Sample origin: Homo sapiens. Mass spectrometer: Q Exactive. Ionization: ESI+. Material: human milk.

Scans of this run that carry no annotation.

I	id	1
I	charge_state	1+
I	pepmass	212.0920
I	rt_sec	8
mass	Relative intensity
212.0917	620
195.1131	370
195.1016	233
195.0769	338
194.0812	1000
193.0972	234
185.0709	497
184.0873	233
177.0909	228
166.0867	251
149.0710	427
148.0756	342
141.1386	242
134.0601	351
127.0390	227
121.1014	408
112.0757	208
111.0441	593
107.0855	302
95.0856	254
88.0759	933
85.0649	216
85.0285	297
83.0495	257
83.0218	357
81.0337	216
80.0499	216
67.0546	239

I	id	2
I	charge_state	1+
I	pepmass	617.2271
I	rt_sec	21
mass	Relative intensity
367.1109	21
366.1093	130
365.1061	1000
279.0390	22
277.0893	39
276.1137	98
275.1105	871
261.0287	26

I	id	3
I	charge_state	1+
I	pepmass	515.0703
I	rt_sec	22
mass	Relative intensity
453.4225	32
397.0426	89
365.1050	72
337.0219	122
295.0124	49
278.0040	64
277.0010	1000
275.9922	28
263.3143	29
261.0289	35
240.9788	38
239.1808	30
234.9898	72
233.9828	92
228.9798	49
216.9799	52
215.9715	46
210.9691	102
198.9689	236
186.9692	92
182.9758	28
174.9692	159
173.9614	36
171.9322	32
145.0499	36
85.0287	46
65.8908	22

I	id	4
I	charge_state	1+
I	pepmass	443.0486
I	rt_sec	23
mass	Relative intensity
397.0428	112
337.0222	118
337.0053	20
295.0113	53
289.0005	58
278.0039	121
277.0009	1000
234.9902	88
233.9824	29
228.9796	48
216.9796	76
215.9719	26
210.9693	107
198.9692	193
186.9689	99
174.9690	262
132.9584	34
91.8907	35

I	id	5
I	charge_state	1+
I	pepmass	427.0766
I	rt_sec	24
mass	Relative intensity
427.0766	36
322.0532	26
321.0496	316
307.0344	83
302.0545	25
280.0424	71
279.0392	750
262.0323	80
261.0285	1000
219.0181	105
213.0076	29
201.0072	32
194.9967	23
189.0075	86
185.0121	70
182.9967	25
177.0072	42
170.9968	184
158.9967	62
143.0016	37
98.9754	60
91.8922	22

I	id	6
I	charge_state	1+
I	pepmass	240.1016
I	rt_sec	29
mass	Relative intensity
240.1022	1000
224.0907	25
223.1080	18
153.0521	28
151.1114	13
149.0966	19
145.0497	24
137.0602	13
127.0391	15
112.0370	14
111.0441	16
103.0789	12
99.0441	16
97.0648	12
97.0285	16
95.0856	15
85.0286	26
81.0337	38
73.0289	14
67.0547	12

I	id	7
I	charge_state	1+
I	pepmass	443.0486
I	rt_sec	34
mass	Relative intensity
397.0435	115
386.9721	36
385.4077	32
338.0237	34
337.0215	101
295.0109	55
289.0005	35
279.0023	34
278.0042	98
277.0010	1000
275.9935	45
234.9902	111
228.9805	53
225.1398	31
216.9802	80
210.9687	106
207.9348	36
204.9626	33
198.9691	173
193.8994	29
186.9691	89
174.9692	191
91.8924	58
70.0656	35

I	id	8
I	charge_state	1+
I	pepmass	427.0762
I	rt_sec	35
mass	Relative intensity
384.0903	28
381.0606	30
336.7370	29
322.0526	50
321.0498	374
317.1174	30
307.0339	76
301.1006	26
297.8689	25
280.0422	47
279.0389	859
275.7698	33
262.0318	77
261.0285	1000
250.9062	30
219.0181	106
201.0077	59
194.9960	44
189.0067	61
185.0122	42
183.0902	24
170.9966	152
158.9966	48
147.9172	25
143.0013	32
107.9836	25
93.0266	32
91.8929	31

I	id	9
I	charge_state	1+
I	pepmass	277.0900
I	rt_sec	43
mass	Relative intensity
277.0896	1000
231.1140	85
149.0237	253
81.8986	43
81.0338	57
53.9888	33
50.9783	43

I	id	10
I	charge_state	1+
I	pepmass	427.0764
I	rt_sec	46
mass	Relative intensity
382.2197	91
321.0502	210
317.3021	77
299.7671	82
279.0387	802
275.3177	90
261.0284	1000
231.0174	83
225.9866	79
219.0177	230
209.1603	82
201.0071	107
189.0075	123
176.0030	77
170.9968	183
163.1139	71
158.9966	120
157.2038	70
84.9112	75
83.9274	62
66.0621	64

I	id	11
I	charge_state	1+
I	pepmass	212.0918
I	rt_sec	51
mass	Relative intensity
212.0922	1000
195.1014	380
195.0852	241
194.0813	722
149.0710	254
148.0760	247
134.0602	316
130.0652	368
125.0601	241
111.0442	495
100.0756	237
95.0855	214
91.8936	179
89.0598	311
88.0758	658
83.0856	273
81.0702	339
81.0337	315
69.0703	228
67.0546	190
55.0547	229

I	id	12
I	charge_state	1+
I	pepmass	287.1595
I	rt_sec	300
mass	Relative intensity
287.1597	1000
251.2008	25
220.9349	121
215.1611	22
132.9874	65
111.1167	30
109.1013	40
104.9924	44
90.9768	420
88.9976	65
62.9822	999

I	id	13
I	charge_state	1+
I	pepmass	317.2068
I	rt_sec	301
mass	Relative intensity
317.2071	1000
303.3613	75
299.9620	75
282.3153	124
250.1463	69
240.0564	76
178.0224	65
127.0391	69
117.9524	66
113.0599	109
110.0945	73
106.9784	67
103.9643	82
91.8909	98
63.9402	75
62.9380	58

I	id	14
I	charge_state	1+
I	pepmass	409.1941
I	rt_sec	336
mass	Relative intensity
387.1006	27
343.2214	37
342.2102	230
341.2068	1000
281.1502	37
263.1393	55
236.1288	29
235.1441	51
216.9232	28
191.1544	203
149.0234	53
133.0862	21
90.9768	72
89.0599	37
80.9481	57

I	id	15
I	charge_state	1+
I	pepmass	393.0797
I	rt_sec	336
mass	Relative intensity
371.1250	35
316.3204	21
245.1490	83
226.1057	21
150.0270	122
149.0235	213
119.9991	22
113.8637	21
96.9183	24
91.9800	20
90.9768	1000
80.9481	39
71.0859	35
57.0704	23

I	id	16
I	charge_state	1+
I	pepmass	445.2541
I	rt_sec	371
mass	Relative intensity
378.2700	275
377.2920	24
377.2666	1000
377.2418	27
167.0560	22
91.0573	20
90.9767	255

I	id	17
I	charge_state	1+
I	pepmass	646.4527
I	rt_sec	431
mass	Relative intensity
485.3845	74
425.2911	183
380.2155	155
379.2124	586
369.1549	81
351.2173	241
351.1447	80
347.1778	97
323.1495	121
313.0917	97
305.1386	506
291.1148	88
289.8152	72
278.1477	98
277.1437	1000
263.1281	85
249.1489	168
249.0759	252
235.0518	124
231.0654	102
221.0811	312
203.0703	589
175.0757	279
161.0602	189
147.1169	312
91.8934	119
91.8908	183
57.0705	332

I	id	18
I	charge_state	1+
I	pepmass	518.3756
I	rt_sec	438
mass	Relative intensity
474.3220	98
473.3192	295
418.2590	155
417.2558	403
362.1966	235
361.1930	1000
306.1341	96
305.1306	425
249.0679	162
205.8808	33
192.7859	40
95.0855	44
81.0701	55
57.0703	44
57.0009	34

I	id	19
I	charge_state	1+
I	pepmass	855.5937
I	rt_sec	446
mass	Relative intensity
514.2795	87
504.2222	130
458.2182	291
449.1645	125
448.1606	315
440.2066	190
430.1501	236
420.1652	125
412.2124	165
403.1592	215
402.1550	1000
385.1487	226
384.2170	99
384.1445	734
374.1611	213
366.1339	153
358.1662	89
357.1527	170
356.1495	702
340.1548	161
339.1416	179
338.1389	829
328.1540	283
311.1479	136
310.1439	627
282.1494	209
275.1274	130
219.0657	109

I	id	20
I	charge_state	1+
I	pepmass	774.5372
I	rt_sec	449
mass	Relative intensity
433.2223	107
406.2303	53
405.2274	163
377.1597	106
367.1022	82
359.1496	160
349.1648	62
349.0922	59
339.1078	46
332.1581	81
331.1542	335
322.1005	49
321.0973	227
317.1385	53
303.1595	144
303.0868	236
293.1021	55
289.1441	47
285.0758	61
275.0915	204
258.0842	173
257.0810	1000
247.0971	83
230.0897	76
229.0861	508
215.0701	133
201.0910	115
125.0235	47

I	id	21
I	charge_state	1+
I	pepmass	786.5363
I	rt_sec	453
mass	Relative intensity
445.2223	280
435.1652	147
417.2278	138
389.1598	271
379.1027	354
371.1494	212
361.0921	163
351.1079	266
343.1544	278
334.1003	108
333.0971	626
317.1024	101
315.1592	132
315.0865	536
305.1021	133
297.0758	102
289.1076	158
287.0916	417
271.0971	124
270.0846	156
269.0811	1000
259.0967	171
243.1020	102
241.0861	601
227.0705	140
213.0912	195
184.0735	141
181.0497	142

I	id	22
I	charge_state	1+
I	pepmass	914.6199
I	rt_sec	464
mass	Relative intensity
517.2435	218
507.1864	313
451.1236	503
443.1704	417
433.1134	481
415.1761	163
415.1036	157
405.1178	350
397.1648	228
388.1116	286
387.1083	1000
371.1127	171
369.0966	356
359.1130	366
343.1171	181
341.1024	604
323.0917	397
315.1228	207
313.1076	444
297.1127	260
296.1006	205
295.0966	571
275.1273	228
267.1014	318
219.0654	307
207.0653	306
175.0754	166
161.0598	193

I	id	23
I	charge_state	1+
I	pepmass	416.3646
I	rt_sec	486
mass	Relative intensity
416.3652	620
205.1229	40
192.1098	37
191.1067	253
178.0948	22
177.0914	59
164.0834	49
152.0835	94
152.0787	87
151.0755	1000
150.0677	212
91.8926	22

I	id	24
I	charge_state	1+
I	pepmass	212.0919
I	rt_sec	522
mass	Relative intensity
212.0912	455
201.9224	240
195.1224	236
194.0811	610
184.0871	232
177.0910	263
157.0760	423
152.0710	330
149.1328	296
149.0712	494
134.0601	317
121.0761	249
118.0926	264
111.0442	517
110.0602	498
95.0855	270
89.0599	279
88.0758	1000
83.0493	369
81.0701	533
80.0497	591
79.0545	297
71.0495	358
58.9176	214
55.9348	207

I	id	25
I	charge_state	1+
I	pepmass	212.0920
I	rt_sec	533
mass	Relative intensity
212.0919	648
195.1131	342
195.0762	349
194.0812	1000
185.0710	307
184.0873	434
183.9130	267
176.0704	295
170.1544	330
166.0863	335
157.0760	328
149.0710	391
148.0757	472
134.0600	389
124.0760	363
121.1011	348
111.0439	333
107.0855	270
95.0857	483
95.0494	255
88.0758	767
83.0856	264
81.0701	419
81.0336	437
80.0498	277
79.0545	295
69.0703	337
67.0546	301

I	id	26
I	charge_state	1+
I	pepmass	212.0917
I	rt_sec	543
mass	Relative intensity
212.0922	686
196.0964	249
195.0761	400
194.0813	1000
185.0708	250
183.9124	327
167.0707	255
166.0864	383
154.0499	238
152.0707	265
149.0711	492
148.0758	561
135.1169	315
134.0601	597
111.0439	462
109.1013	285
109.0646	258
107.0858	308
95.0858	320
93.0699	318
88.0758	734
85.0285	328
83.0494	299
81.0701	283
81.0337	379
80.0496	263
69.0702	273
57.0703	295

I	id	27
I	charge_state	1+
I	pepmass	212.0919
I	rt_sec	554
mass	Relative intensity
212.0918	563
195.1016	370
195.0760	332
194.0810	1000
194.0732	234
185.0709	473
169.9330	231
166.0862	427
157.0762	289
153.0911	310
153.0546	232
152.0711	260
149.0713	504
148.0758	347
134.0600	366
121.1012	392
111.0442	601
107.0857	269
97.0649	241
95.0856	257
93.0699	445
88.0758	677
85.0649	272
81.0701	504
81.0336	405
79.0545	383
69.0701	234
57.0703	313

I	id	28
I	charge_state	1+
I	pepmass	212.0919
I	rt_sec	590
mass	Relative intensity
212.0919	619
203.7606	247
198.8373	250
195.1132	327
195.0763	278
194.0814	688
185.0709	518
184.8750	249
176.0704	390
152.0706	459
149.1325	278
149.0969	314
148.0758	273
135.1170	272
134.0600	560
124.0761	280
111.0442	684
109.1014	373
97.0648	318
95.0856	371
93.0700	557
88.0758	1000
85.0286	292
83.0217	271
81.0338	568
71.0495	394
69.0702	394
67.0547	417
